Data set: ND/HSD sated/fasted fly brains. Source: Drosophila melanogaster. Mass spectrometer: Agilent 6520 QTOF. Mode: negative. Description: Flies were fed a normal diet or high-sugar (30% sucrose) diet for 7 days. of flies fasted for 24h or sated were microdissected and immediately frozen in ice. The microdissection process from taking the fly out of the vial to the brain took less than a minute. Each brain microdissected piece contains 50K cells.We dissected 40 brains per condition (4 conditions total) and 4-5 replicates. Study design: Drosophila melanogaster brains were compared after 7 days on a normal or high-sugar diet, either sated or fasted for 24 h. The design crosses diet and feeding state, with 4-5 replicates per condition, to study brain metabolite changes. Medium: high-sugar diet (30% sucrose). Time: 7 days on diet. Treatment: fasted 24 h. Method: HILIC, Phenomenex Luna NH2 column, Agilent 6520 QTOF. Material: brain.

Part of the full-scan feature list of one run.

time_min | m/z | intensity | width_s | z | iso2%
20.07 | 202.976 | 1.1e3 | 9 | - | -
20.09 | 187.000 | 1.8e3 | 26 | - | -
20.09 | 138.935 | 6.8e2 | 8 | - | -
20.11 | 354.045 | 9.2e2 | 10 | - | -
20.14 | 354.849 | 8.5e2 | 9 | - | -
20.17 | 374.857 | 7.5e2 | 7 | - | -
20.17 | 329.032 | 7.0e2 | 32 | - | -
20.19 | 270.881 | 1.1e3 | 20 | - | -
20.21 | 212.911 | 8.5e2 | 13 | - | -
20.21 | 257.923 | 7.2e2 | 13 | - | -
20.22 | 254.912 | 9.2e2 | 40 | - | -
20.22 | 450.829 | 7.1e2 | 13 | - | -
20.22 | 198.954 | 7.0e2 | 23 | - | -
20.27 | 248.974 | 9.5e2 | 15 | - | -
20.29 | 982.992 | 2.0e3 | 9 | - | -
20.29 | 167.025 | 1.3e3 | 41 | - | -
20.29 | 176.979 | 7.9e2 | 56 | - | -
20.31 | 398.860 | 9.8e2 | 10 | - | -
20.31 | 473.842 | 7.6e2 | 13 | - | -
20.32 | 293.888 | 9.1e2 | 9 | - | -
20.34 | 272.091 | 9.2e2 | 15 | - | -
20.36 | 176.897 | 1.8e3 | 12 | - | -
20.36 | 428.837 | 1.3e3 | 14 | 1 | -
20.36 | 671.081 | 9.2e2 | 10 | - | -
20.36 | 212.908 | 7.7e2 | 9 | - | -
20.37 | 195.906 | 2.0e3 | 7 | - | -
20.37 | 192.907 | 1.6e3 | 11 | - | -
20.37 | 116.929 | 1.6e3 | 13 | - | -
20.37 | 270.885 | 1.4e3 | 18 | - | -
20.37 | 337.898 | 1.4e3 | 17 | - | -
20.37 | 257.924 | 1.1e3 | 27 | - | -
20.37 | 634.126 | 1.0e3 | 9 | - | -
20.39 | 1002.921 | 9.3e2 | 12 | - | -
20.39 | 318.885 | 8.2e2 | 5 | - | -
20.39 | 506.816 | 6.8e2 | 13 | - | -
20.41 | 440.877 | 8.6e2 | 12 | - | -
20.44 | 314.886 | 7.6e2 | 13 | - | -
20.44 | 665.101 | 6.5e2 | 6 | - | -
20.46 | 254.907 | 8.8e2 | 10 | - | -
20.46 | 329.029 | 6.9e2 | 75 | - | -
